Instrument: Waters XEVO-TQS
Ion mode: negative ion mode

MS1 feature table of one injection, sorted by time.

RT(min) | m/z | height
9.85 | 248.911 | 1.8e5
9.88 | 162.590 | 1.3e6
9.88 | 421.754 | 1.2e6
9.88 | 128.806 | 1.2e6
9.88 | 174.760 | 8.2e5
9.88 | 296.727 | 7.5e5
9.88 | 164.984 | 7.1e5
9.88 | 136.454 | 6.4e5
9.88 | 286.552 | 6.1e5
9.88 | 190.322 | 5.9e5
9.88 | 421.687 | 5.3e5
9.88 | 168.775 | 4.6e5
9.92 | 162.790 | 1.3e6
9.92 | 128.939 | 8.1e5
9.92 | 136.920 | 7.4e5
9.92 | 97.084 | 6.4e5
9.92 | 178.684 | 5.0e5
9.92 | 164.785 | 4.5e5
9.92 | 450.151 | 4.5e5
9.92 | 137.585 | 3.7e5
9.95 | 134.725 | 1.6e6
9.95 | 190.522 | 7.0e5
9.95 | 97.018 | 5.5e5
9.95 | 132.398 | 4.6e5
9.98 | 171.036 | 2.7e5
10.02 | 174.361 | 1.2e6
10.02 | 190.389 | 7.1e5
10.02 | 175.026 | 5.7e5
10.02 | 129.205 | 3.5e5
10.05 | 213.133 | 6.0e5
10.05 | 136.587 | 2.8e5
10.08 | 168.708 | 5.8e5
10.08 | 78.530 | 4.6e5
10.08 | 163.056 | 4.1e5
10.08 | 185.201 | 3.7e5
10.08 | 422.552 | 3.4e5
10.08 | 182.541 | 2.3e5
10.12 | 134.991 | 1.1e6
10.12 | 190.455 | 1.1e6
10.12 | 147.028 | 9.2e5
10.12 | 162.457 | 8.7e5
10.12 | 78.729 | 7.7e5
10.12 | 132.265 | 7.3e5
10.12 | 208.810 | 6.9e5
10.12 | 421.621 | 5.6e5
10.12 | 164.585 | 4.4e5
10.15 | 128.939 | 1.6e6
10.15 | 164.519 | 1.1e6
10.15 | 162.989 | 9.9e5
10.15 | 178.950 | 6.6e5
10.15 | 208.876 | 6.4e5
10.15 | 134.459 | 6.1e5
10.15 | 154.676 | 4.9e5
10.15 | 146.629 | 4.8e5
10.15 | 208.610 | 4.3e5
10.15 | 181.078 | 4.3e5
10.15 | 208.544 | 3.5e5
10.15 | 422.086 | 2.9e5
10.15 | 97.151 | 2.8e5
10.18 | 160.595 | 1.2e6
10.18 | 210.805 | 8.8e5
10.18 | 190.921 | 7.8e5
10.18 | 146.762 | 6.7e5
10.18 | 160.263 | 6.5e5
10.18 | 128.474 | 3.4e5
10.18 | 150.686 | 2.1e5
10.22 | 132.597 | 5.6e5
10.22 | 190.987 | 4.8e5
10.22 | 160.329 | 3.0e5
10.25 | 160.994 | 1.1e6
10.25 | 422.618 | 9.3e5
10.25 | 128.407 | 6.8e5
10.25 | 184.869 | 4.5e5
10.25 | 172.499 | 4.3e5
10.25 | 234.746 | 3.2e5
10.25 | 146.363 | 3.1e5
10.28 | 146.829 | 7.1e5
10.28 | 96.752 | 6.9e5
10.28 | 180.746 | 5.9e5
10.28 | 128.607 | 5.3e5
10.28 | 137.984 | 3.5e5
10.32 | 129.006 | 9.5e5
10.32 | 128.341 | 6.9e5
10.32 | 232.951 | 3.0e5
10.35 | 128.540 | 8.7e5
10.35 | 162.324 | 6.9e5
10.35 | 174.428 | 6.9e5
10.35 | 134.526 | 5.3e5
10.35 | 132.930 | 4.9e5
10.35 | 134.326 | 2.3e5
10.38 | 132.331 | 1.3e6
10.38 | 174.960 | 8.9e5
10.38 | 208.743 | 8.2e5
10.38 | 164.718 | 6.6e5
10.38 | 162.258 | 6.3e5
10.38 | 136.986 | 6.2e5
10.38 | 78.663 | 4.9e5
10.38 | 394.155 | 1.2e5
10.42 | 190.522 | 1.4e6
10.42 | 129.072 | 6.2e5
10.42 | 113.112 | 4.1e5
10.42 | 96.486 | 3.4e5
10.42 | 185.135 | 3.2e5
10.45 | 134.991 | 6.4e5
10.45 | 210.938 | 4.6e5
10.45 | 146.496 | 4.3e5
10.45 | 150.753 | 4.2e5
10.45 | 209.142 | 1.9e5
10.48 | 134.659 | 1.0e6
10.48 | 162.657 | 9.5e5
10.48 | 174.827 | 9.5e5
10.48 | 422.618 | 9.4e5
10.48 | 78.995 | 8.4e5
10.48 | 212.867 | 4.3e5
10.48 | 432.594 | 1.8e5
10.52 | 160.529 | 9.8e5
10.52 | 160.196 | 8.6e5
10.52 | 96.619 | 7.2e5
10.52 | 154.477 | 7.1e5
10.52 | 154.410 | 6.2e5
10.55 | 183.805 | 9.1e5
10.55 | 128.806 | 8.8e5
10.55 | 358.642 | 7.1e5
10.55 | 135.058 | 6.3e5
10.55 | 146.962 | 6.1e5
10.55 | 155.009 | 5.8e5
10.55 | 174.494 | 5.0e5
10.55 | 174.361 | 4.9e5
10.55 | 154.942 | 4.0e5
10.55 | 178.551 | 2.7e5
10.55 | 208.411 | 2.7e5
10.58 | 175.026 | 6.7e5
10.58 | 79.195 | 6.0e5
10.58 | 96.752 | 5.6e5
10.58 | 137.784 | 5.0e5
10.58 | 209.009 | 3.4e5
10.58 | 164.918 | 3.4e5
10.62 | 160.861 | 1.1e6
10.62 | 162.457 | 9.3e5
10.62 | 132.531 | 7.0e5
10.62 | 174.627 | 6.5e5
10.65 | 164.851 | 8.7e5
10.65 | 78.929 | 8.7e5
10.65 | 78.796 | 7.1e5
10.65 | 78.530 | 4.8e5
10.68 | 162.590 | 1.5e6
10.68 | 162.324 | 1.1e6
10.68 | 162.723 | 9.3e5
10.68 | 180.413 | 8.4e5
10.68 | 163.122 | 5.5e5
10.68 | 190.455 | 5.0e5
10.68 | 134.459 | 4.7e5
10.68 | 174.561 | 4.7e5
10.68 | 178.883 | 4.3e5
10.68 | 248.778 | 4.3e5
10.68 | 212.601 | 3.7e5
10.68 | 132.265 | 3.1e5
10.68 | 136.388 | 2.4e5
10.72 | 134.592 | 9.7e5
10.72 | 174.694 | 7.9e5
10.72 | 190.921 | 7.7e5
10.72 | 248.512 | 5.4e5
10.72 | 162.191 | 5.4e5
10.72 | 422.086 | 3.7e5
10.72 | 132.597 | 3.1e5
10.72 | 390.431 | 2.5e5
10.75 | 160.795 | 1.3e6
10.75 | 132.664 | 1.0e6
10.75 | 132.863 | 8.3e5
10.75 | 79.062 | 7.4e5
10.75 | 181.012 | 6.9e5
10.75 | 190.854 | 6.7e5
10.75 | 96.885 | 5.5e5
10.75 | 179.149 | 4.4e5
10.75 | 180.679 | 4.0e5
10.75 | 96.552 | 3.2e5
10.78 | 190.588 | 1.1e6
10.78 | 128.407 | 1.1e6
10.78 | 146.895 | 8.5e5
10.78 | 213.000 | 7.2e5
10.78 | 146.696 | 4.2e5
10.78 | 131.068 | 3.5e5
10.78 | 172.965 | 2.1e5
10.82 | 175.093 | 1.2e6
10.82 | 160.462 | 8.9e5
10.82 | 154.809 | 6.4e5
10.82 | 96.685 | 5.8e5
10.82 | 146.629 | 5.7e5
10.82 | 178.684 | 5.7e5
10.85 | 160.595 | 9.8e5
10.85 | 164.319 | 5.8e5
10.85 | 129.205 | 4.3e5
10.85 | 128.474 | 2.8e5
10.88 | 128.873 | 7.4e5
10.88 | 113.178 | 2.8e5
10.92 | 163.056 | 8.7e5
10.92 | 161.127 | 7.2e5
10.92 | 129.006 | 7.2e5
10.92 | 190.721 | 7.0e5
10.92 | 78.596 | 6.4e5
10.92 | 164.718 | 6.3e5
10.92 | 194.911 | 4.3e5
10.92 | 180.879 | 3.6e5
10.92 | 348.533 | 3.6e5
10.95 | 174.627 | 7.9e5
10.95 | 132.730 | 6.4e5
10.95 | 155.009 | 3.1e5
10.99 | 162.723 | 1.4e6
10.99 | 162.790 | 1.2e6
10.99 | 178.484 | 8.7e5
10.99 | 132.996 | 8.2e5
10.99 | 155.142 | 7.1e5
10.99 | 162.258 | 6.6e5
10.99 | 174.893 | 6.3e5
10.99 | 128.673 | 4.7e5
10.99 | 134.792 | 3.8e5
10.99 | 132.930 | 3.6e5
10.99 | 421.953 | 2.7e5
11.02 | 174.760 | 9.1e5
11.02 | 78.463 | 6.6e5
11.02 | 137.917 | 4.4e5
11.02 | 137.053 | 4.1e5
11.05 | 96.752 | 1.2e6
11.05 | 78.995 | 9.4e5
11.05 | 160.396 | 8.3e5
11.09 | 160.795 | 1.0e6
11.09 | 180.546 | 9.8e5
11.09 | 154.610 | 7.0e5
11.09 | 78.530 | 6.9e5
11.09 | 191.120 | 4.9e5
11.09 | 146.696 | 4.3e5
11.09 | 178.617 | 3.9e5
11.09 | 212.734 | 3.7e5
11.09 | 248.712 | 3.3e5
11.09 | 116.969 | 3.0e5
11.09 | 134.459 | 2.5e5
11.12 | 162.524 | 1.1e6
11.12 | 162.923 | 8.5e5
11.12 | 181.012 | 5.9e5
11.12 | 129.072 | 5.7e5
11.12 | 248.579 | 5.7e5
11.12 | 190.322 | 4.8e5
11.15 | 190.987 | 8.5e5
11.15 | 132.664 | 8.4e5
11.15 | 190.389 | 7.8e5
11.15 | 190.788 | 7.6e5
11.15 | 318.806 | 7.5e5
11.15 | 190.522 | 6.9e5
11.15 | 248.978 | 6.6e5
11.15 | 154.477 | 5.3e5
11.15 | 174.428 | 5.2e5
11.15 | 164.785 | 3.0e5
11.19 | 160.329 | 1.0e6
11.19 | 164.918 | 8.6e5
11.19 | 175.026 | 6.2e5
11.19 | 164.984 | 5.3e5
11.19 | 170.571 | 4.2e5
11.22 | 162.657 | 1.1e6
11.22 | 162.457 | 9.4e5
11.22 | 210.539 | 8.7e5
11.22 | 180.945 | 6.3e5
11.22 | 208.876 | 4.5e5
11.25 | 79.062 | 1.1e6
11.25 | 191.054 | 9.2e5
11.25 | 180.746 | 8.5e5
11.25 | 162.191 | 6.4e5
11.25 | 154.942 | 6.3e5
11.25 | 134.260 | 5.0e5
11.25 | 180.347 | 4.9e5
11.25 | 97.151 | 4.0e5
11.25 | 172.699 | 3.7e5
11.25 | 112.779 | 2.3e5
11.29 | 184.071 | 8.3e5
11.29 | 162.324 | 8.2e5
11.29 | 190.588 | 7.1e5
11.29 | 132.464 | 6.6e5
11.29 | 146.762 | 4.2e5
11.32 | 132.597 | 9.8e5
11.32 | 163.122 | 7.7e5
11.32 | 132.531 | 6.8e5
11.35 | 180.280 | 8.5e5
11.35 | 146.496 | 5.4e5
11.35 | 210.739 | 3.9e5
11.35 | 146.629 | 3.9e5
11.35 | 129.205 | 3.6e5
11.35 | 165.051 | 3.5e5
11.35 | 99.013 | 3.0e5
11.39 | 160.595 | 8.9e5
11.39 | 210.938 | 8.2e5
11.39 | 160.462 | 7.8e5
11.39 | 134.991 | 5.6e5
11.39 | 135.058 | 2.9e5
11.42 | 162.989 | 8.3e5
11.42 | 102.737 | 7.0e5
11.42 | 174.960 | 6.2e5
11.42 | 154.543 | 5.5e5
11.42 | 128.474 | 5.2e5
11.42 | 136.587 | 4.9e5
11.42 | 146.895 | 3.4e5
11.45 | 160.728 | 1.3e6
11.45 | 96.685 | 1.2e6
11.45 | 112.713 | 8.1e5
11.45 | 78.995 | 6.0e5
11.45 | 128.540 | 4.4e5
11.45 | 208.610 | 4.2e5
11.45 | 128.939 | 3.5e5
11.49 | 129.139 | 1.4e6
11.49 | 183.938 | 8.4e5
11.49 | 422.020 | 6.0e5
11.49 | 132.930 | 4.0e5
11.49 | 164.519 | 3.7e5
11.49 | 184.603 | 2.3e5
11.52 | 164.386 | 5.2e5
11.52 | 146.696 | 4.3e5
11.52 | 212.734 | 3.7e5
11.55 | 160.662 | 1.0e6
11.55 | 164.452 | 8.4e5
11.55 | 132.863 | 6.8e5
11.55 | 147.028 | 6.2e5
11.55 | 184.004 | 3.1e5
11.59 | 174.760 | 2.0e6
11.59 | 134.725 | 1.6e6
11.59 | 190.921 | 8.4e5
11.59 | 161.061 | 7.5e5
11.59 | 78.397 | 6.4e5
11.59 | 128.873 | 6.2e5
11.59 | 170.571 | 5.0e5
11.59 | 133.196 | 5.0e5
11.59 | 421.820 | 3.2e5
11.59 | 164.585 | 2.4e5
11.62 | 132.730 | 1.6e6
11.62 | 162.856 | 1.0e6
11.62 | 164.319 | 6.7e5
11.62 | 134.526 | 6.0e5
11.62 | 422.086 | 3.3e5
11.62 | 135.124 | 1.6e5
11.65 | 180.480 | 9.5e5
11.65 | 78.929 | 7.8e5
11.65 | 96.486 | 7.0e5
11.65 | 180.812 | 6.4e5
11.65 | 178.684 | 4.9e5
11.65 | 154.876 | 4.4e5
11.65 | 209.142 | 4.3e5
11.65 | 112.846 | 3.9e5
11.65 | 112.447 | 2.3e5
11.69 | 175.093 | 8.9e5
11.69 | 164.652 | 8.0e5
11.69 | 214.529 | 6.3e5
11.69 | 174.827 | 5.9e5
11.69 | 132.531 | 4.6e5
11.69 | 154.676 | 3.9e5
11.72 | 96.752 | 1.3e6
11.72 | 160.928 | 1.1e6
11.72 | 155.009 | 6.3e5
11.72 | 190.588 | 5.5e5
11.72 | 137.984 | 4.7e5
11.72 | 137.784 | 2.8e5
11.75 | 180.746 | 1.4e6
11.75 | 190.854 | 1.0e6
11.75 | 160.994 | 8.8e5
11.75 | 146.962 | 6.7e5
11.75 | 164.253 | 5.7e5
11.75 | 174.893 | 5.0e5
11.75 | 146.629 | 4.4e5
11.75 | 96.885 | 4.1e5
11.79 | 134.459 | 6.3e5
11.79 | 180.945 | 5.6e5
11.79 | 210.473 | 5.2e5
11.79 | 154.477 | 3.5e5
11.82 | 191.054 | 9.0e5
11.82 | 164.585 | 6.2e5
11.82 | 154.809 | 5.2e5
11.82 | 134.792 | 5.2e5
11.82 | 112.513 | 1.8e5
11.85 | 181.012 | 1.0e6
11.85 | 154.743 | 9.0e5
11.85 | 160.196 | 8.5e5
11.85 | 210.872 | 6.5e5
11.85 | 78.596 | 6.3e5
11.85 | 174.627 | 5.2e5
11.85 | 212.800 | 5.0e5
11.89 | 132.930 | 9.8e5
11.89 | 160.795 | 8.5e5
11.89 | 210.805 | 7.6e5
11.89 | 174.428 | 7.5e5
11.89 | 248.712 | 6.0e5
11.89 | 132.996 | 5.0e5
11.92 | 160.529 | 8.9e5
11.92 | 162.324 | 7.7e5
11.92 | 160.728 | 7.7e5
11.92 | 146.829 | 7.0e5
11.92 | 211.138 | 6.8e5
11.92 | 112.912 | 2.9e5
11.96 | 175.026 | 9.2e5
11.96 | 422.286 | 6.9e5
11.96 | 164.984 | 6.6e5
11.96 | 421.754 | 5.7e5
11.96 | 155.075 | 4.6e5
11.96 | 288.813 | 3.7e5
11.99 | 190.389 | 1.3e6
